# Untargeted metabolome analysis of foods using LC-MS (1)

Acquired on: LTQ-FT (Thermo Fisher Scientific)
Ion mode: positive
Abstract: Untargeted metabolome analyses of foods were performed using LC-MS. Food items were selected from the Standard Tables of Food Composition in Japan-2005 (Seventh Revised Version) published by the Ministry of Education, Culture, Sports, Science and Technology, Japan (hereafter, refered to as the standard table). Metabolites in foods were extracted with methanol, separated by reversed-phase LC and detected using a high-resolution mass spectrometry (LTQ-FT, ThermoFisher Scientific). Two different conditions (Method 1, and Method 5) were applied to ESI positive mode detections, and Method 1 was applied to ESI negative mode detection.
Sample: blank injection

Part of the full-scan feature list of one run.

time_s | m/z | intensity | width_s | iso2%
4192 | 690.469 | 5.7e3 | 9 | -
4192 | 613.753 | 5.6e3 | 11 | -
4192 | 789.102 | 4.3e3 | 14 | -
4192 | 394.559 | 3.3e3 | 9 | -
4192 | 424.908 | 3.1e3 | 9 | -
4192 | 311.221 | 2.6e3 | 18 | -
4192 | 376.287 | 2.6e3 | 27 | -
4194 | 1380.931 | 3.3e3 | 13 | -
4194 | 297.242 | 3.0e3 | 12 | -
4196 | 343.266 | 4.8e3 | 34 | -
4198 | 249.206 | 3.1e3 | 23 | -
4200 | 613.781 | 6.2e3 | 14 | -
4200 | 346.258 | 4.5e3 | 52 | -
4200 | 392.287 | 3.5e3 | 36 | -
4200 | 311.221 | 3.1e3 | 11 | -
4200 | 460.339 | 2.6e3 | 18 | -
4201 | 364.269 | 5.5e3 | 135 | -
4201 | 341.250 | 4.9e3 | 16 | -
4201 | 552.405 | 4.2e3 | 13 | -
4201 | 424.930 | 3.6e3 | 23 | -
4203 | 373.240 | 4.4e3 | 23 | -
4205 | 359.261 | 4.3e3 | 59 | -
4207 | 440.267 | 4.6e3 | 62 | -
4209 | 355.230 | 4.5e3 | 25 | -
4211 | 408.277 | 6.4e3 | 142 | -
4211 | 422.293 | 2.7e3 | 21 | -
4212 | 789.143 | 5.4e3 | 18 | -
4212 | 424.935 | 4.1e3 | 33 | -
4212 | 394.582 | 3.9e3 | 14 | -
4212 | 502.193 | 2.9e3 | 23 | -
4214 | 1380.961 | 3.6e3 | 21 | -
4214 | 460.346 | 2.9e3 | 48 | -
4214 | 1104.787 | 2.9e3 | 12 | -
4216 | 613.802 | 5.6e3 | 21 | -
4216 | 789.173 | 3.7e3 | 12 | -
4216 | 327.271 | 3.5e3 | 29 | -
4216 | 690.544 | 3.3e3 | 11 | -
4218 | 249.206 | 3.3e3 | 38 | -
4218 | 394.298 | 2.8e3 | 28 | -
4221 | 327.271 | 2.7e3 | 7 | -
4223 | 394.590 | 3.1e3 | 33 | -
4223 | 424.940 | 2.7e3 | 35 | -
4225 | 789.158 | 5.5e3 | 37 | -
4225 | 355.230 | 5.4e3 | 36 | -
4225 | 552.417 | 5.2e3 | 26 | -
4225 | 394.585 | 4.3e3 | 37 | -
4225 | 1380.983 | 3.9e3 | 21 | -
4225 | 392.287 | 3.4e3 | 26 | -
4225 | 920.676 | 3.0e3 | 19 | -
4228 | 228.196 | 5.1e3 | 28 | -
4228 | 373.240 | 4.6e3 | 26 | -
4232 | 613.786 | 4.7e3 | 10 | -
4232 | 343.266 | 4.4e3 | 14 | -
4232 | 228.195 | 3.2e3 | 29 | -
4232 | 552.408 | 2.7e3 | 12 | -
4233 | 690.495 | 3.3e3 | 9 | -
4233 | 297.242 | 2.7e3 | 22 | -
4235 | 311.221 | 2.9e3 | 17 | -
4235 | 404.282 | 2.6e3 | 95 | -
4238 | 341.250 | 5.2e3 | 28 | -
4242 | 552.433 | 4.2e3 | 12 | -
4242 | 311.221 | 3.1e3 | 7 | -
4243 | 394.599 | 3.7e3 | 14 | -
4243 | 424.951 | 3.4e3 | 15 | -
4243 | 502.216 | 2.6e3 | 5 | -
4245 | 343.266 | 4.7e3 | 28 | -
4245 | 552.402 | 3.7e3 | 22 | -
4245 | 424.929 | 3.0e3 | 10 | -
4245 | 360.238 | 2.6e3 | 35 | -
4247 | 440.267 | 3.9e3 | 14 | -
4249 | 311.221 | 3.6e3 | 22 | -
4249 | 920.698 | 2.9e3 | 14 | -
4250 | 789.189 | 5.0e3 | 9 | -
4250 | 552.440 | 5.0e3 | 9 | -
4250 | 355.230 | 4.0e3 | 46 | -
4250 | 424.956 | 3.8e3 | 14 | -
4252 | 359.261 | 4.5e3 | 28 | -
4252 | 327.271 | 3.6e3 | 18 | -
4252 | 297.242 | 3.2e3 | 21 | -
4254 | 789.174 | 5.0e3 | 16 | -
4256 | 552.422 | 4.4e3 | 20 | -
4256 | 424.945 | 3.5e3 | 27 | -
4256 | 394.593 | 3.4e3 | 39 | -
4256 | 460.356 | 2.7e3 | 32 | -
4258 | 390.267 | 5.8e3 | 78 | -
4260 | 373.240 | 4.6e3 | 14 | -
4260 | 1380.984 | 3.3e3 | 16 | -
4260 | 920.681 | 2.6e3 | 27 | -
4263 | 552.399 | 4.3e3 | 11 | -
4263 | 502.182 | 2.6e3 | 39 | -
4265 | 341.250 | 5.6e3 | 44 | -
4267 | 346.258 | 5.1e3 | 79 | -
4267 | 1380.951 | 3.5e3 | 14 | -
4267 | 390.267 | 3.4e3 | 18 | 61
4269 | 327.271 | 3.6e3 | 21 | -
4270 | 404.282 | 2.7e3 | 33 | -
4270 | 1104.776 | 2.6e3 | 16 | -
4272 | 690.503 | 6.2e3 | 18 | -
4272 | 343.266 | 4.9e3 | 23 | -
4272 | 424.932 | 3.1e3 | 14 | -
